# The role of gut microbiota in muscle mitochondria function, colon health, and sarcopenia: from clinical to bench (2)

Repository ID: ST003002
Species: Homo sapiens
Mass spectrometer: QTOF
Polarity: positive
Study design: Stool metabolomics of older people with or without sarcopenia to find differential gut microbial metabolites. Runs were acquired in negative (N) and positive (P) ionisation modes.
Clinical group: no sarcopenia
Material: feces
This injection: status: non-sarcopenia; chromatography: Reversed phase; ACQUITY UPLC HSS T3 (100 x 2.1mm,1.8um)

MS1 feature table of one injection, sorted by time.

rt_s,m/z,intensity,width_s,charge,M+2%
148,276.1,3.8e2,5,-,-
148,130.2,3.1e2,2,-,-
148,225.1,2.8e2,5,-,-
149,144.0,8.8e2,3,-,-
149,187.2,1.4e3,3,-,-
150,69.0,8.4e2,58,-,-
150,95.0,6.2e2,17,-,-
150,296.2,4.9e2,2,-,-
150,125.0,3.9e2,5,-,-
150,241.1,3.5e2,26,-,-
150,181.0,1.4e3,43,-,-
150,295.2,7.0e2,4,-,-
150,316.2,5.3e2,4,-,-
151,325.1,6.7e2,2,-,-
151,217.2,5.2e2,4,-,-
151,171.1,4.5e2,14,-,-
151,182.1,4.2e2,4,-,-
151,191.0,3.7e2,14,-,-
151,211.1,9.2e2,10,-,-
151,183.1,5.0e2,5,-,-
151,127.1,4.7e2,15,-,-
151,261.1,3.7e2,8,-,-
152,293.2,3.9e2,8,-,-
152,97.1,3.4e2,3,-,-
152,196.1,3.0e2,2,-,-
152,292.2,1.0e3,3,-,-
152,383.2,4.1e2,3,-,-
153,263.1,1.3e3,3,-,-
153,81.1,6.0e2,9,-,-
153,95.1,4.3e2,5,-,-
153,120.1,8.0e2,4,-,-
153,255.1,4.1e2,21,-,-
153,155.1,3.9e2,18,-,-
153,91.0,3.5e2,9,-,-
153,304.2,2.9e2,4,-,-
154,272.2,1.5e3,3,-,-
154,267.1,9.8e2,6,-,-
154,214.1,5.3e2,5,-,-
154,223.1,5.3e2,11,-,-
154,225.1,3.5e2,3,-,-
154,84.1,3.2e2,9,-,-
154,185.1,2.9e2,2,-,-
154,324.1,3.6e2,3,-,-
154,165.1,2.7e2,11,-,-
155,217.2,7.8e2,4,-,-
155,326.0,4.4e2,2,-,-
155,97.1,3.3e2,3,-,-
155,93.1,2.8e2,2,-,-
156,151.1,8.1e2,24,-,-
156,281.1,4.4e2,6,-,-
156,221.1,3.9e2,2,-,-
156,167.1,3.7e2,3,-,-
156,111.0,3.7e2,14,-,-
156,153.1,9.9e2,13,-,-
156,165.1,2.8e2,3,-,-
156,330.2,2.4e2,3,-,-
157,314.2,9.8e2,5,-,-
157,195.1,6.8e2,20,-,-
157,297.2,6.1e2,2,-,-
157,113.1,4.4e2,14,-,-
157,141.1,4.4e2,16,-,-
157,127.1,4.2e2,6,-,-
157,229.1,3.8e2,4,-,-
157,155.1,3.1e2,8,-,-
157,114.1,3.0e2,7,-,-
157,197.1,5.2e2,24,-,-
158,253.1,6.2e2,23,-,-
158,333.2,6.0e2,3,-,-
158,225.1,5.5e2,3,-,-
158,196.1,4.4e2,2,-,-
158,265.1,9.1e2,3,-,-
158,71.0,4.4e2,9,-,-
159,320.2,9.8e2,4,-,-
159,258.1,1.2e3,5,1,-
159,133.1,6.8e2,2,-,-
159,290.0,2.8e2,5,-,-
160,89.1,9.4e2,3,-,-
160,239.1,3.0e2,7,-,-
161,381.2,7.0e2,3,-,-
161,544.3,8.0e2,3,-,-
161,263.1,7.8e2,4,-,-
161,95.1,3.3e2,8,-,-
162,464.2,4.4e2,3,-,-
162,167.1,3.4e2,9,-,-
162,153.1,9.2e2,5,-,-
162,309.2,4.7e2,2,-,-
162,97.1,3.5e2,6,-,-
163,223.1,5.7e2,5,-,-
163,281.1,5.5e2,7,-,-
163,237.1,4.3e2,6,-,-
163,229.1,4.3e2,7,-,-
163,329.2,3.8e2,4,-,-
163,300.0,5.6e2,9,-,-
163,197.1,5.2e2,5,-,-
163,109.1,4.3e2,23,-,-
163,87.0,3.3e2,17,-,-
164,288.1,1.4e3,3,1,-
164,367.2,6.1e2,5,-,-
164,83.1,6.0e2,4,-,-
164,94.0,5.1e2,12,-,-
